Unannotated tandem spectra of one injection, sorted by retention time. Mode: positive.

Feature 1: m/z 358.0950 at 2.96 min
mz = [123.0864, 123.1202, 146.1001, 175.0524, 223.0155, 229.0989, 242.0006, 242.0855, 256.9900, 257.0346, 257.0464, 272.0512, 275.0342, 299.0875, 300.0607, 300.9764, 301.0295, 301.0711, 302.0338, 314.0601, 314.1244, 314.1361, 315.0804, 316.0353, 317.0031, 317.0584, 317.1055, 319.0422, 320.9980, 326.0660, 341.0186, 342.0571, 342.1052, 343.0740, 344.0379]
height = [35, 33, 35, 36, 38, 32, 42, 113, 53, 83, 49, 151, 34, 40, 37, 73, 1000, 45, 101, 38, 31, 74, 49, 72, 40, 49, 84, 93, 33, 58, 59, 31, 39, 35, 31]

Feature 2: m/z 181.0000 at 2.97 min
mz = [97.9699, 98.9620, 100.9568, 113.9653, 116.9738, 133.0270, 139.0395, 139.9855, 139.9954, 140.0319, 141.9599, 141.9863, 143.0312, 143.9826, 144.0089, 145.0381, 146.0215, 151.0445, 152.1117, 163.0507, 164.0520]
height = [382, 375, 73, 89, 31, 60, 61, 57, 57, 47, 50, 58, 47, 33, 34, 63, 157, 91, 38, 1000, 190]

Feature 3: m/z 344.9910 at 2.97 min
mz = [102.0919, 123.1256, 156.0307, 162.0784, 165.0147, 173.0787, 184.1744, 208.9982, 220.0888, 226.8691, 234.9332, 235.0120, 253.9022, 257.0641, 261.0289, 261.0741, 264.9771, 272.0519, 284.0473, 284.1678, 285.0340, 286.0774, 289.0623, 299.0492, 301.0298, 302.0599, 303.0645, 303.0879, 305.0250, 306.0173, 306.0789, 307.0395, 312.2697, 327.0785, 329.0280, 329.0633]
height = [1000, 182, 101, 310, 103, 123, 152, 115, 150, 148, 105, 103, 174, 133, 134, 103, 117, 96, 99, 142, 172, 144, 140, 203, 96, 127, 210, 139, 402, 168, 162, 175, 236, 374, 172, 806]

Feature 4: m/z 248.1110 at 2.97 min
mz = [111.0820, 120.0452, 144.0578, 145.0477, 150.9639, 155.0221, 164.9906, 165.0143, 165.9610, 176.1082, 178.9993, 188.9095, 190.9910, 191.9305, 197.0412, 202.1046, 205.0357, 206.0197, 206.9123, 207.0200, 207.9992, 208.1169, 209.0064, 209.0399, 209.0736, 216.0138, 220.0897, 220.1043, 230.1535, 232.0413, 234.0148]
height = [360, 387, 242, 344, 290, 758, 624, 750, 242, 328, 220, 215, 537, 290, 387, 436, 213, 338, 215, 435, 263, 247, 844, 246, 339, 366, 483, 266, 453, 1000, 355]

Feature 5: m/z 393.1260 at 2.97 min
mz = [121.0400, 123.1177, 136.0616, 147.0819, 216.0891, 234.0871, 243.9363, 243.9498, 255.0723, 255.7294, 259.1007, 264.1519, 290.0375, 300.1145, 301.0702, 304.0780, 305.0104, 305.0649, 306.0355, 309.8868, 333.1012, 343.0607, 343.0806, 343.1213, 344.0849, 346.0963, 348.1285, 348.1428, 353.0533, 359.1215, 360.0563, 361.0809, 361.1126, 361.1356, 365.1052, 375.1123]
height = [163, 105, 131, 91, 200, 111, 201, 329, 111, 96, 140, 87, 146, 1000, 109, 102, 155, 157, 94, 146, 94, 111, 152, 126, 159, 131, 138, 170, 135, 108, 111, 103, 109, 133, 96, 148]

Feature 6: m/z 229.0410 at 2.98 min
mz = [100.9591, 129.0573, 143.0394, 148.9157, 160.0662, 169.0715, 174.0560, 180.2311, 183.0221, 184.0430, 185.0724, 186.0809, 187.0580, 189.0192, 189.9373, 190.0217, 190.0489, 191.0280, 191.0815, 195.0156, 201.0511, 203.0778, 210.0754, 211.0900, 212.0339, 214.0484, 214.1097, 215.0611]
height = [325, 184, 243, 150, 299, 145, 167, 171, 141, 419, 218, 230, 153, 213, 208, 207, 164, 150, 154, 163, 226, 145, 152, 265, 1000, 231, 214, 171]

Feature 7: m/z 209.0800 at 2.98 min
mz = [106.0567, 126.0234, 126.9480, 137.9861, 141.0336, 144.9558, 150.0951, 153.0695, 158.0878, 162.0500, 162.0993, 164.0720, 167.0193, 167.0306, 167.9265, 168.9830, 169.0116, 171.0220, 181.0883, 185.0714, 192.0500, 192.0670, 192.1008, 192.1122, 193.0508, 194.0986, 195.0291, 209.0785]
height = [292, 191, 236, 246, 202, 253, 315, 298, 416, 326, 354, 246, 383, 248, 208, 264, 1000, 859, 264, 410, 276, 483, 199, 836, 285, 202, 281, 506]

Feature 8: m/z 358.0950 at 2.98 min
mz = [82.0546, 116.1128, 137.0654, 146.0998, 191.0379, 193.0078, 196.0458, 206.0829, 220.1185, 223.1014, 240.0559, 243.0480, 253.0957, 257.0411, 272.0652, 276.0113, 277.0703, 282.0727, 286.0634, 290.0714, 298.0764, 301.0293, 314.0631, 316.0927, 316.1344, 317.0356, 317.0587, 317.1353, 318.0451, 319.0661, 325.0524, 339.0110, 340.0798, 343.0807, 344.0819, 358.0956]
height = [205, 212, 165, 241, 180, 288, 302, 219, 176, 431, 157, 158, 187, 323, 261, 302, 262, 419, 271, 234, 266, 293, 281, 461, 158, 403, 169, 1000, 156, 174, 429, 162, 191, 308, 415, 160]

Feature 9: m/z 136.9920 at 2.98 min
mz = [55.9288, 68.0597, 78.9532, 94.0284, 94.0424, 95.0522, 96.9619, 97.0028, 97.9640, 98.9641, 99.0207, 110.0511, 111.0321, 111.0586, 112.0351, 113.0433, 121.0615, 121.0915, 122.0224, 122.0382, 124.0544]
height = [35, 38, 100, 340, 52, 33, 1000, 43, 35, 37, 93, 32, 59, 33, 87, 39, 78, 80, 133, 101, 74]

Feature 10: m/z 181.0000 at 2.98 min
mz = [56.9440, 93.0369, 96.9676, 97.9694, 98.9620, 100.9565, 102.0547, 109.0797, 113.9663, 120.0443, 132.0427, 133.0328, 135.0749, 136.0735, 138.0296, 139.9848, 140.0470, 141.0151, 141.9581, 141.9811, 142.9867, 151.0411, 153.0513, 153.0598, 154.0570, 154.0667, 155.0159, 156.0894, 162.0285, 164.0218, 164.0496, 164.9764, 165.0227, 165.0694]
height = [40, 63, 52, 1000, 605, 182, 49, 46, 221, 60, 40, 45, 55, 93, 81, 179, 48, 221, 161, 109, 63, 46, 65, 50, 40, 55, 36, 40, 46, 82, 42, 85, 51, 96]

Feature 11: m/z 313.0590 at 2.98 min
mz = [81.0749, 84.0822, 102.0910, 116.1064, 123.1175, 128.1118, 133.0540, 136.0636, 150.0546, 166.1569, 171.0482, 178.0676, 184.1692, 189.9948, 201.0608, 205.0579, 216.1185, 225.0994, 226.0612, 254.0435, 255.0672, 259.0394, 264.0659, 269.0848, 271.0507, 271.1087, 273.0835, 275.0131, 276.9952, 284.1391, 294.0193, 294.1271, 295.0963, 295.1209, 296.0923, 302.2149]
height = [156, 87, 1000, 84, 567, 87, 125, 82, 546, 177, 124, 88, 170, 141, 164, 178, 212, 93, 98, 113, 98, 116, 235, 111, 98, 125, 108, 129, 183, 82, 156, 84, 124, 229, 586, 119]

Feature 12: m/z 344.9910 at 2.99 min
mz = [102.0936, 102.1311, 123.0804, 123.1183, 162.0754, 176.9626, 202.9399, 210.2256, 211.0835, 211.9718, 216.9556, 243.0785, 244.1644, 254.0862, 260.9766, 261.0412, 271.1610, 274.0851, 283.0370, 285.0694, 286.0714, 290.0365, 299.0650, 303.1161, 305.0266, 305.0544, 305.0725, 306.0301, 307.1062, 312.0868, 326.1292, 327.0613, 328.0632, 329.0590, 330.0533, 330.1382]
height = [1000, 102, 174, 260, 301, 107, 142, 117, 96, 98, 122, 98, 165, 117, 98, 124, 153, 386, 103, 124, 239, 101, 200, 105, 115, 110, 227, 103, 102, 124, 264, 101, 109, 121, 134, 155]

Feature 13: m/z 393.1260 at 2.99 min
mz = [90.9761, 165.0215, 201.1070, 202.1031, 216.0866, 222.1033, 232.0676, 239.0169, 256.0220, 257.0976, 264.0602, 268.0777, 270.9897, 284.0875, 300.1078, 300.1224, 301.1011, 302.9972, 305.0642, 311.9380, 317.1313, 332.1410, 333.1348, 343.0802, 343.1184, 344.1151, 345.0575, 346.1430, 351.1086, 352.0296, 352.9969, 355.2105, 359.9795, 364.0870, 375.1419, 378.0929]
height = [120, 130, 82, 98, 468, 117, 113, 105, 134, 194, 113, 113, 109, 120, 1000, 198, 121, 113, 105, 175, 89, 142, 135, 180, 220, 214, 157, 111, 84, 117, 91, 87, 117, 146, 95, 249]

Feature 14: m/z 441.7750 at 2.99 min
mz = [76.9453, 81.0722, 84.0814, 99.0423, 102.0928, 123.1180, 128.1093, 145.0496, 159.0663, 184.1327, 202.1107, 203.1165, 216.1233, 217.1281, 227.1415, 234.1782, 243.1432, 284.1841, 285.1797, 291.1931, 302.2008, 310.1742, 324.2219, 334.7273, 335.2261, 335.7281, 343.1858, 382.0863, 385.2632, 392.2502, 396.1361, 402.2170, 424.3286]
height = [58, 60, 162, 52, 713, 334, 133, 174, 190, 51, 361, 53, 1000, 46, 54, 101, 48, 256, 112, 71, 73, 48, 51, 630, 336, 55, 192, 55, 192, 54, 49, 49, 71]

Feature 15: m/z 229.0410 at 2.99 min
mz = [116.9785, 117.9375, 132.0431, 140.9491, 144.0545, 145.0429, 148.0800, 148.9112, 154.0442, 157.0782, 159.1249, 162.0496, 167.9937, 169.0510, 171.0639, 177.9921, 179.0141, 182.0125, 187.0132, 187.0303, 188.9016, 188.9994, 189.0205, 189.0650, 189.1067, 190.0163, 192.0136, 192.0328, 193.0412, 196.0356, 200.0585, 211.0863, 212.0294, 213.0265, 215.0575, 229.0387]
height = [235, 205, 224, 219, 648, 230, 458, 398, 377, 301, 215, 255, 204, 295, 219, 398, 240, 423, 219, 260, 382, 297, 218, 204, 240, 234, 312, 296, 485, 250, 260, 1000, 296, 592, 306, 391]

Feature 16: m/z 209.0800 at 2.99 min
mz = [96.9640, 108.9580, 109.9444, 126.9420, 149.0589, 158.0950, 164.0710, 167.9480, 169.0095, 169.0386, 169.9749, 170.0505, 171.0197, 171.0598, 176.0479, 177.0617, 178.1349, 180.0731, 181.0197, 182.0169, 182.0760, 187.0189, 191.0823, 192.0615, 192.0748, 192.1040, 193.0726, 194.0260, 202.1070]
height = [299, 171, 223, 230, 277, 197, 394, 647, 411, 386, 161, 168, 1000, 241, 201, 270, 255, 175, 183, 190, 259, 172, 219, 811, 167, 170, 181, 219, 292]

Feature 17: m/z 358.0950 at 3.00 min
mz = [79.0540, 84.0824, 123.1084, 151.0872, 214.9697, 220.1121, 224.8786, 226.9720, 229.0582, 230.8621, 231.0812, 239.0432, 246.0463, 253.9464, 261.1508, 264.0173, 272.9080, 274.9816, 275.0820, 278.9646, 290.0497, 299.0831, 300.9880, 304.0811, 311.0476, 315.0601, 319.0557, 321.1351, 329.1566, 335.0396, 340.1082, 340.2438, 341.0104, 341.0285, 341.0757, 344.0813]
height = [386, 345, 772, 352, 435, 421, 372, 296, 359, 310, 359, 290, 310, 310, 379, 303, 317, 352, 310, 359, 752, 324, 481, 297, 414, 338, 425, 338, 717, 814, 317, 1000, 378, 518, 314, 358]

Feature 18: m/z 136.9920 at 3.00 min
mz = [55.9337, 57.9354, 70.9584, 88.9748, 91.0531, 94.0279, 94.0375, 94.0446, 94.9638, 95.0530, 96.0460, 96.9617, 97.0775, 97.9640, 98.9869, 107.0462, 110.0610, 112.0449, 119.0315, 120.0458, 121.9687, 122.0342, 122.0619, 128.0313, 135.0340]
height = [56, 88, 80, 106, 247, 56, 150, 226, 124, 66, 137, 676, 57, 71, 234, 141, 97, 137, 80, 62, 75, 1000, 353, 64, 106]

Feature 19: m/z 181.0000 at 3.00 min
mz = [95.9727, 96.1337, 97.9683, 98.9619, 99.9308, 100.9577, 101.9585, 113.9607, 119.0437, 125.0184, 133.0506, 134.0052, 137.0579, 139.0568, 139.9881, 140.0470, 140.9888, 141.9605, 141.9806, 142.0695, 142.9917, 143.0299, 153.0706, 154.0863, 155.0900, 162.0538, 163.0497, 165.0817]
height = [81, 131, 1000, 472, 103, 248, 42, 122, 76, 36, 52, 34, 63, 66, 243, 112, 35, 354, 126, 49, 82, 145, 43, 38, 46, 78, 44, 34]

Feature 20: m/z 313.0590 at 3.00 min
mz = [84.0828, 102.0903, 104.9251, 116.1078, 123.1180, 136.0637, 150.0584, 151.0387, 175.0765, 187.1212, 202.1035, 209.0111, 216.1275, 225.0321, 225.0477, 231.9947, 233.0011, 233.1212, 234.0047, 241.1053, 253.0716, 253.1016, 255.0592, 255.0897, 256.0921, 268.0878, 273.1017, 274.0398, 274.0620, 274.9824, 295.1036, 295.1272, 296.0429, 296.0959, 297.0516, 299.0946]
height = [108, 634, 142, 629, 1000, 155, 217, 114, 106, 119, 278, 128, 328, 116, 104, 139, 108, 130, 307, 108, 103, 132, 148, 832, 112, 108, 259, 176, 172, 134, 103, 370, 195, 136, 114, 119]

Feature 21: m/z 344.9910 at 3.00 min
mz = [97.0400, 102.0927, 119.0461, 121.0690, 123.0785, 150.0572, 152.0720, 164.0746, 181.0492, 199.0906, 205.0743, 230.0385, 238.0876, 256.0997, 263.0583, 265.0409, 268.0962, 269.0998, 270.0795, 285.0730, 285.1098, 287.1028, 299.1863, 299.2327, 301.1234, 303.1083, 307.0741, 307.1132, 313.1024, 315.0779, 326.1090, 329.0668, 329.0988, 330.0807, 331.1770]
height = [413, 795, 343, 364, 853, 1000, 741, 578, 923, 349, 461, 419, 370, 426, 419, 668, 509, 580, 770, 385, 713, 401, 343, 357, 427, 464, 336, 413, 943, 461, 734, 474, 407, 409, 629]

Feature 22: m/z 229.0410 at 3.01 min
mz = [131.0485, 134.0520, 147.0285, 148.9100, 148.9907, 160.0821, 170.9797, 171.0980, 178.0356, 185.0775, 186.1187, 187.0520, 187.0836, 189.0200, 190.0270, 191.0044, 191.0166, 191.0335, 191.1024, 195.0005, 198.9742, 210.0207, 211.0584, 211.0748, 212.0507, 213.0464, 213.0837, 213.1146, 213.1248, 217.0620]
height = [258, 209, 459, 692, 233, 296, 238, 204, 1000, 407, 558, 709, 209, 878, 715, 212, 242, 326, 394, 459, 209, 767, 796, 470, 224, 190, 499, 201, 378, 296]

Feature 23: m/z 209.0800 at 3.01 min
mz = [96.9622, 125.9635, 128.9498, 135.0373, 140.0223, 149.0181, 149.0563, 150.0271, 153.1139, 157.0708, 164.0732, 165.0761, 166.9614, 167.0284, 169.0440, 171.0229, 172.0293, 181.0670, 185.0275, 187.0463, 187.0679, 188.1155, 189.0313, 192.0645, 192.1015, 193.0775, 194.0207, 194.0876, 209.0807]
height = [211, 105, 258, 113, 155, 397, 176, 129, 105, 132, 371, 142, 147, 258, 1000, 316, 108, 200, 404, 132, 104, 134, 118, 392, 108, 113, 124, 134, 586]

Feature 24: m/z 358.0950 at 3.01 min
mz = [100.0723, 102.0975, 115.0376, 158.0826, 170.1160, 188.9775, 194.0832, 199.0665, 200.0907, 220.1169, 221.0342, 237.0184, 239.0172, 256.1022, 256.9295, 260.1503, 261.1468, 273.0681, 274.1416, 283.0446, 299.1487, 299.1859, 304.6921, 314.0607, 317.0666, 318.0273, 324.1281, 325.0992, 326.0993, 327.0546, 327.9885, 328.0563, 342.9884, 344.1046, 358.0984]
height = [296, 145, 119, 227, 235, 256, 157, 142, 186, 148, 209, 134, 145, 125, 198, 1000, 218, 342, 291, 128, 116, 154, 128, 308, 240, 116, 180, 122, 157, 134, 343, 128, 256, 142, 203]

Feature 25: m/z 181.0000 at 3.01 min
mz = [65.0359, 96.9639, 97.9684, 97.9757, 98.9616, 99.9462, 100.9301, 100.9564, 102.9584, 112.0234, 112.0392, 112.0831, 113.9674, 122.1439, 123.0790, 124.0390, 127.0554, 127.0787, 135.0866, 135.1001, 136.0782, 137.0378, 139.0658, 139.9807, 139.9910, 140.0733, 141.0036, 141.9594, 141.9884, 144.0315, 152.0332, 153.0752, 154.0779, 162.0548, 164.0710, 168.0906]
height = [77, 164, 972, 308, 1000, 56, 69, 651, 83, 70, 102, 62, 58, 119, 83, 116, 87, 67, 86, 296, 193, 71, 96, 64, 292, 58, 56, 181, 62, 75, 100, 125, 67, 184, 137, 83]

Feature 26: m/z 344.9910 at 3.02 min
mz = [134.0560, 137.0610, 150.0547, 152.0709, 153.0732, 169.0987, 180.1013, 181.0447, 185.0323, 187.0531, 209.0956, 221.0178, 243.1062, 247.0524, 256.0958, 262.0610, 265.0994, 267.1080, 276.0230, 276.1644, 283.1040, 283.1193, 284.1117, 285.1166, 300.1085, 301.0623, 302.0404, 303.0934, 307.0733, 313.1077, 314.1090, 327.1048, 327.1302, 328.0523, 329.0346, 330.0536]
height = [90, 99, 632, 820, 97, 261, 115, 96, 91, 88, 109, 168, 91, 148, 94, 181, 1000, 112, 126, 186, 492, 302, 118, 115, 89, 190, 99, 94, 161, 208, 133, 276, 111, 206, 103, 98]

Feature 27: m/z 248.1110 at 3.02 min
mz = [84.0789, 102.0917, 116.0726, 123.1159, 123.1287, 124.1212, 136.0632, 161.9207, 162.0424, 164.0222, 175.0721, 175.1947, 178.0030, 187.0415, 188.9025, 189.0006, 191.0513, 194.9780, 198.1477, 206.0055, 206.9157, 207.0157, 208.0063, 209.0076, 209.0424, 223.0945, 230.0468, 230.1629, 231.0810, 233.9990]
height = [112, 1000, 324, 287, 576, 109, 328, 127, 111, 148, 110, 123, 189, 117, 373, 176, 113, 127, 915, 118, 224, 178, 938, 127, 133, 158, 148, 127, 121, 127]

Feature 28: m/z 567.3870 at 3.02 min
mz = [145.0519, 202.1075, 203.1141, 284.1872, 324.2167, 367.2580, 385.2701, 485.2865, 486.2876, 487.2882]
height = [37, 379, 39, 42, 58, 51, 48, 1000, 283, 45]

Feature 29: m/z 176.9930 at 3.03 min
mz = [89.0377, 96.9616, 117.0345, 118.0388, 130.0630, 134.0354, 134.0608, 135.0791, 136.0773, 137.9902, 139.9863, 145.0300, 146.0302, 149.0604, 154.0645, 158.0619, 162.0298, 162.0557]
height = [275, 197, 910, 33, 39, 89, 51, 53, 49, 126, 58, 1000, 51, 313, 50, 135, 113, 224]

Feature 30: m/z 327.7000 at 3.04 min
mz = [70.0674, 102.0909, 107.0499, 123.1193, 151.0666, 160.9861, 160.9967, 183.0172, 184.1654, 193.0417, 195.9308, 196.0051, 196.1313, 216.1179, 223.0179, 246.8628, 249.0376, 249.1726, 268.9812, 269.1627, 271.0270, 283.0730, 285.0624, 285.0742, 285.0958, 286.0253, 287.0977, 289.0386, 302.1966, 309.0914, 313.1152, 314.1034, 314.1662, 324.2155]
height = [146, 188, 151, 189, 169, 239, 144, 229, 193, 198, 209, 182, 295, 212, 209, 149, 149, 536, 173, 191, 329, 153, 267, 569, 245, 236, 229, 1000, 491, 236, 350, 144, 333, 202]

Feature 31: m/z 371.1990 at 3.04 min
mz = [102.0924, 120.0823, 123.1203, 135.0435, 145.0305, 153.0732, 159.0619, 163.0362, 164.0435, 197.0440, 253.0653, 253.1085, 266.0591, 267.0006, 267.0833, 273.0700, 283.0020, 283.0537, 285.0623, 285.1139, 286.0688, 290.0225, 293.0953, 300.1186, 308.1128, 313.2043, 315.0809, 329.0605, 330.0642, 330.9717, 331.0729, 333.0890, 334.1611, 356.0393, 356.0681, 362.7280]
height = [90, 205, 72, 80, 73, 44, 58, 203, 45, 47, 61, 41, 55, 51, 72, 58, 70, 44, 78, 70, 63, 98, 41, 169, 41, 58, 83, 1000, 294, 176, 122, 133, 51, 77, 133, 67]

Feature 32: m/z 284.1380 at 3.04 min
mz = [81.0681, 123.1158, 135.0268, 136.0614, 139.9903, 145.0488, 155.9910, 160.0724, 162.0830, 197.0311, 197.0716, 197.0910, 202.0122, 202.1055, 202.1202, 209.0038, 211.0831, 221.0641, 223.0175, 225.0906, 227.0463, 243.0708, 243.1429, 244.1186, 245.0571, 245.1104, 253.0836, 255.0542, 256.1552, 266.0534, 267.1071, 268.9744, 269.1062, 269.1258, 284.1362]
height = [98, 213, 112, 119, 104, 394, 110, 138, 97, 97, 117, 104, 98, 1000, 337, 110, 106, 150, 104, 142, 125, 241, 220, 178, 176, 171, 225, 114, 350, 112, 239, 135, 182, 147, 535]

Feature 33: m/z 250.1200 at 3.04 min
mz = [62.0581, 102.0911, 123.1158, 133.0191, 161.9787, 163.9922, 166.9807, 168.9756, 189.0789, 195.0204, 196.1279, 197.1505, 198.1499, 204.1003, 207.0162, 208.0404, 208.1572, 209.0334, 209.1324, 209.1799, 210.0157, 213.0261, 213.0423, 215.0854, 217.0742, 226.1048, 231.0662, 232.0674, 236.0461]
height = [266, 1000, 488, 163, 209, 150, 244, 216, 169, 665, 191, 203, 553, 161, 149, 231, 381, 305, 216, 169, 209, 330, 302, 241, 206, 159, 299, 303, 788]

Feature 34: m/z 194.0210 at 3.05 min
mz = [106.0297, 110.9542, 113.0204, 113.9636, 115.9811, 117.0312, 117.0399, 132.0449, 145.0288, 145.0621, 145.1353, 148.0814, 149.0591, 150.0958, 150.1275, 151.0359, 152.0089, 152.0461, 154.0665, 155.0242, 162.0162, 167.0340, 172.0314, 177.0558, 178.0538, 178.0762, 180.0259, 180.0372, 181.0632, 181.0750]
height = [49, 62, 55, 309, 45, 103, 105, 48, 697, 52, 70, 68, 90, 62, 86, 71, 106, 157, 357, 148, 173, 46, 74, 1000, 187, 49, 259, 57, 73, 96]

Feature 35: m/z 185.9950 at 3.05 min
mz = [89.0407, 104.9566, 117.0343, 132.0262, 140.0495, 142.0673, 143.9338, 145.0270, 145.0498, 145.9758, 146.0333, 146.0616, 157.0782, 158.0549, 158.0647, 158.0753, 159.0422, 159.0739, 160.0664, 167.0597, 167.1139, 168.0747, 171.0666, 171.1074, 172.0420, 184.1122]
height = [114, 38, 187, 60, 177, 37, 42, 437, 93, 69, 108, 63, 80, 106, 173, 39, 63, 101, 93, 1000, 145, 202, 59, 70, 497, 136]

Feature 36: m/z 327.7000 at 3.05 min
mz = [102.0953, 132.9091, 134.0635, 160.9834, 163.0430, 176.0335, 195.9316, 202.1126, 223.0155, 230.1396, 258.0247, 270.0757, 271.0296, 272.0873, 274.1257, 283.0608, 285.0660, 286.0810, 289.0361, 289.0740, 289.0981, 290.0245, 290.0600, 295.0998, 302.0417, 302.1971, 310.0966, 310.1223, 311.0786, 312.0772, 312.0957, 313.1142, 315.0405]
height = [186, 208, 202, 524, 208, 167, 173, 395, 167, 584, 295, 374, 1000, 434, 308, 355, 775, 363, 464, 266, 331, 196, 244, 202, 315, 280, 171, 223, 207, 204, 237, 356, 193]

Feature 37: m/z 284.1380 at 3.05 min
mz = [153.9925, 154.9860, 163.0452, 171.9806, 172.0095, 173.9763, 179.0626, 184.1314, 197.9696, 197.9810, 200.9617, 200.9733, 201.9720, 215.9935, 224.0354, 227.9421, 228.0757, 241.9692, 243.0840, 245.0302, 246.0113, 247.0274, 251.0457, 257.1250, 268.0599, 268.1433, 269.0687, 269.0981, 269.1191, 284.1353]
height = [328, 288, 283, 233, 220, 763, 279, 265, 401, 372, 244, 326, 323, 359, 377, 368, 279, 1000, 310, 261, 242, 768, 382, 265, 212, 292, 328, 352, 276, 828]

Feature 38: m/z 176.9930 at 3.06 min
mz = [65.0408, 89.0389, 96.9579, 98.9637, 106.0433, 117.0347, 118.0340, 128.9524, 131.0530, 132.0794, 134.0381, 137.0730, 137.9894, 140.0491, 145.0302, 149.0607, 153.0478, 154.0658, 159.0684, 161.1063, 162.0139, 162.0333, 163.0699]
height = [47, 369, 64, 58, 43, 858, 39, 36, 43, 51, 66, 43, 69, 663, 1000, 286, 31, 115, 47, 40, 35, 245, 37]

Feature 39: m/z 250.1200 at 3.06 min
mz = [121.0985, 134.0600, 166.0473, 168.9925, 170.9335, 179.0473, 179.0598, 180.0237, 187.1089, 188.9300, 193.0549, 194.9584, 202.1028, 202.1143, 205.0199, 207.0847, 208.0137, 208.0266, 210.9073, 210.9930, 212.9969, 231.0602, 231.9839, 232.0599, 232.0946, 232.1207, 232.1430, 233.0040, 233.0425, 234.0266, 234.1565, 235.0785, 236.0487]
height = [168, 361, 340, 285, 168, 219, 295, 330, 650, 274, 203, 219, 470, 196, 254, 157, 1000, 347, 351, 178, 401, 213, 254, 163, 157, 203, 178, 244, 198, 312, 401, 198, 553]

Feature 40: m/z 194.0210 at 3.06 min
mz = [72.9357, 89.0373, 113.9624, 115.0022, 116.0533, 116.0956, 117.0341, 119.0654, 135.0287, 136.0183, 138.0237, 145.0277, 146.0633, 149.0622, 151.0730, 152.0281, 152.0739, 153.0134, 155.0258, 156.0264, 160.0393, 166.0289, 167.0761, 168.0915, 177.0544, 178.0597, 179.0301, 179.0654, 180.0260, 182.0525, 194.0243]
height = [60, 88, 179, 163, 67, 52, 477, 124, 62, 94, 84, 427, 73, 86, 62, 303, 130, 298, 122, 60, 58, 52, 77, 103, 1000, 315, 118, 99, 277, 62, 84]

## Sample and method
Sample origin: Lecanicillium psalliotae
Instrument: Xevo TQ MS
Medium: oats
Strain: H35
Study: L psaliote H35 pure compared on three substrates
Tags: Hyperparasite fungi
